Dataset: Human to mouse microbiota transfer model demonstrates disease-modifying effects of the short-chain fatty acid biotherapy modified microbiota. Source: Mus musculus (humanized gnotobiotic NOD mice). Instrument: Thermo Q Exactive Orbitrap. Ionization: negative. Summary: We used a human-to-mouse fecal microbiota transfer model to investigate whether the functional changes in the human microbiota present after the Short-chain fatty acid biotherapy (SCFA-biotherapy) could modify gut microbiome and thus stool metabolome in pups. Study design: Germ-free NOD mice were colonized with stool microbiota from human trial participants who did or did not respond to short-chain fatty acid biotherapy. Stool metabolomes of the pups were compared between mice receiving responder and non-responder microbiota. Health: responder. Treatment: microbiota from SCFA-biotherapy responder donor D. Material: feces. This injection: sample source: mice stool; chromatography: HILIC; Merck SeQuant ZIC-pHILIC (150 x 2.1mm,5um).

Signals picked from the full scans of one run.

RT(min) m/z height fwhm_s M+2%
10.57 211.0280 5.6e7 26 5
10.57 405.1510 3.3e7 21 4
10.57 152.0022 1.3e7 15 6
10.60 323.0981 2.3e7 17 3
10.66 173.0931 3.8e6 22 -
10.69 409.1248 1.7e7 11 4
10.74 331.1185 4.4e6 17 -
10.77 269.0420 3.0e6 17 -
10.80 206.0457 4.8e8 15 -
10.80 228.0277 1.4e7 16 -
10.80 413.0988 6.8e6 10 -
10.83 162.0559 2.0e7 16 -
10.83 135.0311 1.3e7 15 -
10.83 370.1140 6.8e6 12 -
10.84 163.0611 4.9e7 24 2
10.84 245.0487 5.2e6 14 -
10.84 269.0661 4.7e6 16 -
10.86 267.0734 7.3e7 15 2
10.86 227.0230 1.6e7 24 -
10.86 208.0510 5.4e6 15 -
10.86 206.0254 3.6e6 16 -
10.87 305.0700 2.4e7 15 7
10.87 152.0312 1.2e7 15 -
10.87 191.0018 6.0e6 15 -
10.87 289.0554 3.8e6 15 -
10.89 351.0556 3.6e6 16 -
10.92 266.0894 1.5e7 16 -
10.96 226.0357 6.1e6 17 -
10.98 217.1082 4.7e6 13 -
10.98 146.0458 3.6e6 27 -
11.01 286.0929 1.1e7 16 -
11.01 231.0509 3.2e6 18 -
11.02 241.1081 9.2e6 14 -
11.04 185.0454 3.7e6 15 -
11.04 259.0935 3.1e6 17 6
11.04 131.0906 3.1e6 16 -
11.10 159.0775 1.6e7 16 1
11.13 119.0349 4.0e6 22 -
11.16 177.0404 5.3e6 22 -
11.16 206.0821 5.0e6 18 -
11.16 174.0771 2.9e6 16 -
11.22 139.0071 5.8e6 14 5
11.24 247.1188 5.6e6 16 -
11.25 217.1192 3.5e6 15 -
11.28 158.0459 1.4e7 20 1
11.28 187.0976 7.6e6 13 -
11.30 189.0881 7.2e6 27 -
11.31 189.0406 3.3e6 16 -
11.36 148.0438 2.4e7 15 -
11.42 155.0462 6.2e6 16 -
11.50 221.0667 3.5e6 26 -
11.50 239.0926 3.0e6 42 -
11.54 242.0783 5.3e6 57 -
11.60 124.9914 2.4e7 14 -
11.60 203.0827 9.1e6 17 -
11.62 259.1299 1.0e7 21 -
11.65 283.0784 3.0e6 15 -
11.76 272.0891 3.4e6 23 -
11.77 182.0459 7.4e6 18 -
11.77 211.0282 6.8e6 14 -
11.83 151.0261 7.6e6 15 -
11.85 177.0404 4.5e6 20 -
11.94 299.0999 3.2e6 27 -
11.97 290.0881 3.7e7 20 2
11.99 181.0506 5.7e7 16 1
11.99 137.0607 4.2e7 16 -
12.00 203.0325 6.3e6 15 -
12.08 283.0394 3.8e6 16 -
12.12 179.0561 4.5e7 21 -
12.15 119.0349 5.6e6 23 -
12.18 301.1042 3.6e6 22 -
12.23 149.0455 4.6e7 21 1
12.23 197.0125 1.8e7 15 5
12.26 323.0987 7.2e6 22 -
12.27 387.0600 3.8e7 65 -
12.32 388.0634 5.6e6 65 -
12.34 409.0420 3.6e6 61 -
12.37 116.0716 4.1e7 16 -
12.37 105.0192 2.6e7 17 1
12.44 162.9600 4.8e6 95 -
12.44 254.0668 4.4e6 26 -
12.44 563.1402 3.8e6 25 -
12.46 165.0404 3.0e6 16 -
12.47 184.9679 5.2e6 109 -
12.49 100.9855 1.5e7 149 -
12.49 144.9754 6.8e6 146 -
12.49 228.9318 4.4e6 86 -
12.50 166.9573 5.0e6 107 -
12.59 200.0677 3.6e6 19 -
12.61 227.0231 3.5e7 19 4
12.64 188.9393 8.0e6 92 -
12.64 122.9675 6.7e6 108 -
12.64 282.0844 3.4e6 15 -
12.64 206.9498 2.9e6 88 -
12.65 114.0560 1.8e7 15 -
12.65 222.0406 4.2e6 16 -
12.67 359.1572 5.5e6 23 4
12.71 228.0625 7.5e6 15 -
12.74 321.0826 3.4e6 17 -
12.80 191.0561 4.5e6 25 -
